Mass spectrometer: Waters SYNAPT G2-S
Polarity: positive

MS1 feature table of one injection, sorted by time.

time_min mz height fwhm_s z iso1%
2.55 554.2528 5.3e5 21 1 26
2.55 480.2764 3.2e5 21 1 26
2.55 337.2519 1.9e5 21 1 23
2.55 592.2086 1.4e5 46 1 27
2.55 538.2785 1.0e5 21 1 28
2.55 576.2345 8.6e4 42 1 28
2.55 319.2412 5.8e4 21 1 24
2.55 536.2426 3.5e4 21 1 29
2.55 209.1323 2.5e4 21 1 17
2.55 574.3497 2.3e4 21 1 38
2.55 520.2683 2.0e4 25 1 31
2.55 429.2385 1.6e4 21 1 30
2.55 227.1427 1.3e4 21 1 18
2.55 632.4021 1.1e4 21 1 34
2.55 518.2317 1.1e4 21 1 27
2.55 413.2649 1.0e4 21 1 24
2.55 126.0224 9.2e3 21 - -
2.55 616.3431 8.7e3 30 1 33
2.55 502.2579 8.0e3 25 - -
2.61 167.0927 2.1e4 35 1 14
2.61 448.3405 1.5e4 42 1 33
2.69 424.3406 2.4e4 33 1 27
2.69 426.3561 2.2e4 37 1 26
2.75 400.3406 1.7e4 30 1 25
2.83 846.5297 9.2e3 21 - -
2.90 797.5250 1.4e4 25 - -
2.90 822.5331 7.6e3 21 - -
3.04 498.2865 3.0e4 42 1 27
3.04 137.0462 1.1e4 30 - -
3.10 794.1892 8.8e3 21 1 33
3.24 524.3689 2.6e5 30 1 25
3.24 568.3378 1.7e5 30 1 29
3.24 544.3375 1.5e5 26 1 27
3.33 522.3528 2.2e5 25 1 24
3.33 442.3513 2.0e4 30 1 24
3.33 506.3581 7.9e3 30 1 34
3.39 520.3379 4.2e5 26 1 26
3.39 184.0734 5.9e4 42 1 6
3.39 502.3275 1.4e4 26 1 32
3.39 510.3537 9.3e3 30 1 29
3.47 496.3382 1.3e6 26 1 23
3.47 478.3277 3.8e4 30 1 26
3.47 552.2367 1.1e4 26 1 30
3.47 478.2603 1.0e4 30 1 35
3.47 440.3354 9.4e3 26 1 35
3.47 460.2503 8.3e3 33 1 28
3.47 497.3027 7.7e3 21 - -
3.53 494.3224 3.5e4 25 1 28
3.53 416.3353 8.8e3 25 1 28
3.59 526.2909 2.7e4 34 1 31
3.67 502.2909 2.5e4 30 1 30
3.67 564.2467 7.9e3 46 1 31
3.74 482.3220 1.7e4 33 1 29
3.74 480.3074 1.1e4 26 1 22
3.96 136.0621 1.1e5 30 - -
3.96 268.1035 9.6e4 25 1 12
3.96 454.2913 2.3e4 30 1 26
3.96 492.2467 2.1e4 21 1 24
3.96 796.5212 2.0e4 25 1 49
3.96 844.5214 1.8e4 21 1 46
3.96 313.2729 1.3e4 46 1 21
3.96 530.2023 1.2e4 21 1 24
3.96 820.5211 1.2e4 25 1 48
3.96 436.2807 1.1e4 26 1 23
3.96 476.2733 8.6e3 21 1 31
4.02 534.2938 7.4e5 25 1 23
4.02 518.3198 2.7e5 25 1 22
4.02 558.2936 2.2e5 25 1 24
4.02 562.3242 1.7e5 25 1 25
4.02 560.3076 1.4e5 25 1 25
4.02 606.2934 1.1e5 25 1 29
4.02 582.2934 8.3e4 25 1 27
4.02 542.3198 8.3e4 25 1 26
4.02 546.3505 6.7e4 25 1 25
4.02 590.3196 3.6e4 25 1 32
4.02 104.1074 3.0e4 30 - -
4.02 459.2463 2.9e4 25 - -
4.02 566.3196 2.8e4 25 1 31
4.02 475.2203 1.9e4 25 1 23
4.02 532.2781 1.7e4 25 1 33
4.02 113.0349 1.5e4 30 - -
4.02 483.2464 1.2e4 25 1 41
4.02 580.2779 9.9e3 25 1 26
4.02 499.2204 9.0e3 30 1 26
4.02 267.0580 8.6e3 21 - -
4.02 516.3035 8.5e3 25 1 32
4.09 576.2347 1.2e5 33 1 25
4.09 560.2604 2.0e4 33 1 29
4.17 592.2086 1.8e5 33 1 25
4.17 302.1955 1.4e4 21 1 15
4.31 462.2659 7.6e5 26 1 25
4.31 337.2519 7.7e4 30 1 26
4.31 319.2414 2.3e4 26 1 25
4.31 209.1323 1.0e4 26 1 24
4.37 652.3351 3.0e4 21 1 34
4.46 137.0462 3.0e6 29 1 5
4.46 119.0356 7.7e4 29 1 5
4.46 110.0352 6.3e4 29 1 4
4.46 159.0279 1.1e4 24 - -
4.46 120.0195 8.9e3 24 - -
4.52 235.0136 7.9e3 24 - -
4.66 309.0476 7.6e3 26 - -
4.72 570.2806 3.9e4 29 1 30
4.72 608.2360 1.0e4 24 1 29
4.80 526.3117 2.1e4 26 1 26
4.80 508.3013 7.7e3 29 1 36
4.86 240.1018 4.0e5 21 1 14
4.86 176.1281 1.4e4 17 - -
4.86 832.2369 1.2e4 87 - -
4.94 160.0759 4.9e4 16 1 11
4.94 546.2810 1.8e4 29 1 30
4.94 173.0710 9.5e3 12 - -
5.00 355.2626 5.4e4 26 1 25
5.00 166.0726 2.5e4 24 1 9
5.00 373.2726 2.3e4 21 1 28
5.00 332.2428 1.3e4 21 1 23
5.00 136.0620 1.3e4 29 - -
5.00 431.2757 1.3e4 21 1 26
5.00 268.1037 1.1e4 29 1 14
5.00 391.2834 8.0e3 12 - -
5.06 260.1853 1.0e4 24 1 18
5.15 377.1446 9.7e4 21 1 19
5.15 126.0666 4.4e4 17 - -
5.15 415.1002 3.5e4 17 1 20
5.15 226.1799 1.0e4 29 - -
5.15 399.1260 9.0e3 17 - -
5.15 758.5653 7.6e3 33 1 36
5.21 341.3044 1.4e5 26 1 19
5.21 583.3222 9.4e4 26 1 28
5.21 565.3116 7.2e4 26 1 28
5.21 240.2321 1.4e4 67 - -
5.21 833.2375 1.1e4 87 1 81
5.21 447.2489 9.3e3 24 1 30
5.29 603.2909 1.2e5 22 1 30
5.29 534.2937 4.4e4 17 1 26
5.29 639.2878 4.3e4 17 1 28
5.29 361.2726 3.6e4 22 1 25
5.29 659.2567 3.5e4 17 1 33
5.29 621.3008 2.3e4 22 1 33
5.29 623.3135 2.2e4 17 1 33
5.29 643.2828 1.7e4 17 1 31
5.29 585.2804 1.3e4 22 1 35
5.29 558.2937 1.2e4 17 1 33
5.29 661.2663 1.2e4 17 - -
5.29 269.2259 1.2e4 22 1 20
5.29 562.3246 8.4e3 17 - -
5.35 339.2886 2.1e4 17 1 22
5.35 316.2112 2.0e4 29 1 19
5.35 758.2188 1.7e4 96 1 72
5.35 684.2002 1.4e4 256 - -
5.35 581.3064 1.3e4 21 1 45
5.35 563.2962 1.1e4 21 1 33
5.43 360.3616 1.2e4 256 1 25
5.43 208.1694 1.0e4 113 - -
5.49 332.3305 6.9e4 256 1 24
5.49 304.2992 3.7e4 256 1 21
5.64 313.2731 6.0e4 17 1 18
5.64 555.2906 3.3e4 17 1 24
5.64 537.2802 2.9e4 17 - -
5.64 611.2567 1.8e4 17 1 27
5.64 595.2827 1.0e4 17 - -
5.64 138.0544 9.3e3 21 - -
5.78 160.1335 1.2e5 13 1 1
5.78 101.0602 4.4e4 13 - -
5.78 313.0843 1.9e4 20 1 16
5.78 208.0426 1.8e4 20 1 11
5.78 207.1128 1.4e4 29 1 15
5.78 351.0403 1.2e4 20 1 15
5.78 187.1442 9.2e3 17 - -
5.78 102.0919 8.6e3 17 - -
5.92 246.1698 9.5e4 29 1 12
5.92 304.2110 1.5e4 45 - -
5.92 187.0966 9.4e3 29 1 13
6.04 227.1863 1.1e4 16 - -
6.04 654.1303 8.6e3 20 1 41
6.04 164.0567 7.6e3 16 - -
6.12 290.1593 1.1e5 25 1 13
6.12 570.2802 3.6e4 17 1 31
6.12 173.1287 1.6e4 24 1 11
6.12 302.1955 1.0e4 29 - -
6.12 152.0572 8.6e3 17 - -
6.12 608.2354 8.5e3 17 1 32
6.18 546.2809 2.4e4 17 1 29
6.18 526.3122 2.2e4 21 1 26
6.18 508.3014 1.0e4 17 - -
6.26 137.0462 2.7e6 20 1 5
6.26 307.0436 1.5e6 20 1 10
6.26 291.0696 3.1e5 20 1 10
6.26 559.1490 1.6e5 20 1 22
6.26 159.0280 9.8e4 20 1 6
6.26 341.3046 9.5e4 17 1 22
6.26 603.2909 8.2e4 17 1 30
6.26 583.3222 7.8e4 17 1 27
6.26 175.0018 7.2e4 20 1 5
6.26 119.0356 6.0e4 20 1 6
6.26 565.3119 5.7e4 17 1 27
6.26 110.0352 5.5e4 20 1 4
6.26 639.2872 2.5e4 17 1 30
6.26 659.2564 2.1e4 22 1 28
6.26 623.3141 2.1e4 17 1 29
6.26 361.2728 2.0e4 25 1 26
6.26 643.2843 1.7e4 17 1 27
6.26 621.3008 1.4e4 17 1 37
6.26 661.2681 1.1e4 29 1 27
6.26 120.0196 7.9e3 20 - -
6.26 585.2812 7.7e3 17 1 38
6.26 269.2262 7.6e3 17 - -
6.32 269.0876 8.3e3 20 - -
6.40 313.2730 1.5e4 21 1 20
6.40 329.0251 1.3e4 29 1 12
6.40 344.9990 1.1e4 29 - -
6.40 555.2911 1.1e4 16 - -
6.40 537.2808 8.2e3 21 - -
6.46 232.1541 7.9e4 21 1 11
6.52 120.0813 3.5e5 12 1 8
6.52 103.0547 4.3e4 17 1 9
6.52 166.0864 1.2e4 25 - -
6.52 288.1800 9.1e3 21 - -
6.52 173.0809 8.5e3 21 1 12
6.60 338.1890 2.3e4 26 1 20
6.60 150.0778 2.0e4 12 - -
6.60 282.1191 1.6e4 12 1 17
6.66 462.2659 1.2e5 17 1 26
6.66 382.1783 3.5e4 29 1 19
6.66 480.2764 2.2e4 21 1 34
6.66 536.2411 1.2e4 21 - -
6.66 337.2517 1.1e4 24 - -
6.66 179.0676 8.6e3 17 - -
6.66 282.0479 8.4e3 17 - -
6.66 554.2527 7.7e3 24 1 28
6.66 520.2686 7.7e3 21 - -
6.74 188.0706 2.6e5 17 1 10
6.74 146.0603 1.5e5 17 1 9
6.74 420.1340 5.9e4 21 1 19
6.74 118.0655 5.0e4 26 1 9
6.74 144.0810 5.0e4 17 - -
6.74 170.0600 2.0e4 13 - -
6.74 159.0918 1.7e4 17 1 10
6.74 404.1601 8.7e3 17 1 27
6.74 143.0730 8.7e3 13 - -
6.74 132.0811 8.4e3 13 1 16
6.74 281.0083 7.6e3 17 - -
6.80 158.1179 1.5e6 17 1 7
6.80 196.0734 6.4e4 21 1 10
6.80 180.0998 2.7e4 17 1 10
6.95 278.1315 9.0e3 17 1 23
7.01 244.0789 2.1e5 16 1 8
7.01 276.1800 2.6e4 16 1 19
7.01 138.0547 2.5e4 12 1 7
7.01 260.0524 2.2e4 12 - -
7.01 226.0685 1.4e4 12 - -
7.01 534.2939 1.1e4 16 - -
7.01 162.1126 8.8e3 21 - -
7.01 496.3383 8.5e3 26 1 28
7.01 301.2156 7.9e3 21 1 27
7.09 153.0410 9.5e4 17 - -
7.09 228.9523 2.9e4 17 - -
7.09 136.0145 2.8e4 17 - -
7.09 110.0353 1.3e4 21 - -
7.09 292.2015 9.1e3 17 1 28
7.09 430.3147 7.7e3 21 - -
7.15 144.1023 1.2e6 17 1 6
7.15 182.0580 2.8e5 13 1 8
7.15 166.0840 1.4e5 13 - -
7.23 283.1625 2.9e4 12 - -
7.29 118.0866 9.9e5 17 1 5
7.29 156.0424 3.3e5 17 1 5
7.29 152.0571 2.4e5 17 - -
7.29 140.0686 2.2e5 17 1 4
7.29 257.1469 1.7e5 17 1 10
7.29 135.0305 3.1e4 25 - -
7.29 218.1386 2.9e4 20 1 12
7.29 112.0528 2.6e4 17 1 4
7.29 216.0539 1.4e4 12 - -
7.29 273.1205 1.1e4 12 - -
7.29 132.1024 1.1e4 20 - -
7.49 167.0486 8.2e4 12 - -
7.49 260.1490 2.9e4 15 - -
7.57 104.1076 2.6e5 13 1 6
7.76 200.1218 2.7e4 17 1 10
7.76 229.1547 2.0e4 25 - -
7.76 141.0485 1.9e4 17 1 9
7.84 126.0223 1.8e5 15 1 3
7.84 773.0743 1.7e5 15 1 18
7.84 108.0118 2.9e4 15 - -
7.84 251.0366 2.3e4 15 - -
7.84 789.0456 2.0e4 15 1 30
7.84 539.0193 1.6e4 15 1 17
7.84 163.9777 1.6e4 15 - -
7.84 501.0640 1.4e4 15 - -
7.84 376.0498 1.4e4 15 - -
7.84 398.0300 1.3e4 20 - -
7.84 626.0782 1.2e4 15 - -
7.90 379.1422 4.5e4 12 1 19
7.90 335.1527 3.4e4 12 - -
7.90 100.0761 1.0e4 17 - -
8.04 262.1646 1.8e5 17 1 12
8.04 120.1023 1.2e5 17 1 5
8.04 138.0553 1.2e5 17 1 8
8.04 102.0918 5.2e4 17 1 5
8.04 201.9337 1.4e4 20 - -
8.04 348.9294 7.7e3 29 - -
8.04 364.9030 7.6e3 29 - -
8.10 185.9598 8.9e3 25 - -
8.18 204.1230 3.6e5 17 1 9
8.18 136.0761 5.7e4 17 1 9
8.18 119.0495 4.6e4 17 - -
8.18 145.0499 3.5e4 17 - -
8.18 123.0445 3.1e4 17 - -
8.18 147.0444 2.6e4 17 - -
8.18 165.0547 2.2e4 17 - -
8.18 811.0285 1.6e4 38 - -
8.18 182.0813 9.1e3 13 - -
8.32 773.0740 1.9e5 21 1 17
8.32 126.0223 1.4e5 16 - -
8.32 414.0005 4.6e4 21 1 10
8.32 288.9860 2.7e4 21 - -
8.32 789.0449 2.3e4 16 1 23
8.32 163.9774 1.9e4 21 - -
8.32 251.0362 1.8e4 16 - -
8.32 539.0193 1.8e4 16 - -
8.32 398.0296 1.7e4 26 - -
8.32 376.0499 1.1e4 16 - -
8.32 751.0913 1.0e4 16 - -
8.32 501.0646 1.0e4 16 - -
8.32 273.0175 9.2e3 26 - -
8.32 523.0447 8.7e3 26 - -
8.38 276.1436 1.0e5 21 1 12
8.38 366.0575 8.6e4 12 - -
8.38 258.1333 4.5e4 21 1 14
8.38 230.1386 2.9e4 21 1 14
8.38 152.0707 1.8e4 12 - -
8.38 234.1486 1.8e4 12 - -
8.38 188.1393 1.5e4 33 1 16
8.45 186.0873 9.5e4 12 - -
8.45 136.0620 4.0e4 12 - -
8.45 258.1807 4.0e4 12 - -
8.45 285.1915 2.5e4 24 - -
8.45 206.1021 2.3e4 21 - -
8.45 148.0970 1.9e4 16 - -
8.45 130.0865 1.8e4 35 - -
8.45 188.0919 1.3e4 21 - -
8.45 191.1391 1.3e4 38 1 15
8.45 350.2275 1.2e4 38 1 16
8.45 402.1253 1.1e4 21 - -
8.45 157.0611 9.6e3 12 - -
8.45 111.0558 9.1e3 16 - -
8.45 310.1278 8.3e3 38 1 27
8.53 211.0689 1.2e5 12 - -
8.53 110.0717 6.3e4 21 - -
8.53 617.3593 4.5e4 17 1 30
8.59 248.1491 2.5e6 14 1 10
8.59 323.0384 3.6e5 14 - -
8.59 189.0759 1.0e5 14 1 8
8.59 240.0536 3.8e4 17 1 9
8.59 212.1046 2.6e4 12 - -
8.59 203.0526 2.4e4 17 - -
8.59 348.1692 2.3e4 17 - -
8.59 103.0394 2.0e4 17 - -
8.59 294.1001 1.6e4 17 - -
8.59 145.0499 1.4e4 21 - -
8.59 316.1359 1.3e4 21 - -
8.59 144.1022 1.2e4 30 - -
8.59 407.2282 1.0e4 14 - -
8.59 332.1098 9.6e3 26 - -
8.59 222.0429 9.5e3 17 - -
8.59 204.0327 7.6e3 17 - -
8.59 379.1203 7.6e3 17 - -
8.67 380.0943 9.6e4 17 - -
8.67 364.1205 5.9e4 17 - -
8.67 162.1126 2.3e4 17 - -
8.67 307.0432 2.1e4 22 - -
8.67 202.0686 1.8e4 21 - -
8.67 218.1385 1.2e4 14 - -
8.67 143.0315 1.0e4 17 - -
8.67 134.0814 9.5e3 21 - -
8.67 382.0934 9.2e3 17 - -
8.73 204.1342 3.2e5 17 1 8
8.73 262.1280 7.2e4 17 - -
8.73 157.0973 3.9e4 17 - -
8.73 244.1175 3.3e4 26 - -
8.73 241.1543 2.6e4 63 1 14
8.73 216.1227 2.4e4 17 - -
8.73 158.1291 2.2e4 17 - -
8.73 260.1965 1.6e4 26 1 16
8.73 116.0709 7.9e3 21 - -
8.82 516.3119 4.5e4 16 - -
8.82 246.1079 1.8e4 12 - -
8.82 326.1238 1.2e4 21 - -
8.82 190.1075 8.5e3 16 - -
8.82 288.2020 8.5e3 12 - -
8.88 457.1672 4.2e5 12 1 18
8.88 268.0514 2.8e5 21 1 9
8.88 481.1643 1.8e5 12 - -
8.88 479.1490 6.9e4 21 1 20
8.88 184.0905 6.9e4 26 - -
8.88 252.0773 6.5e4 17 - -
8.88 310.1148 3.5e4 12 1 16
8.88 326.1104 3.4e4 21 1 15
8.88 164.9885 3.3e4 21 - -
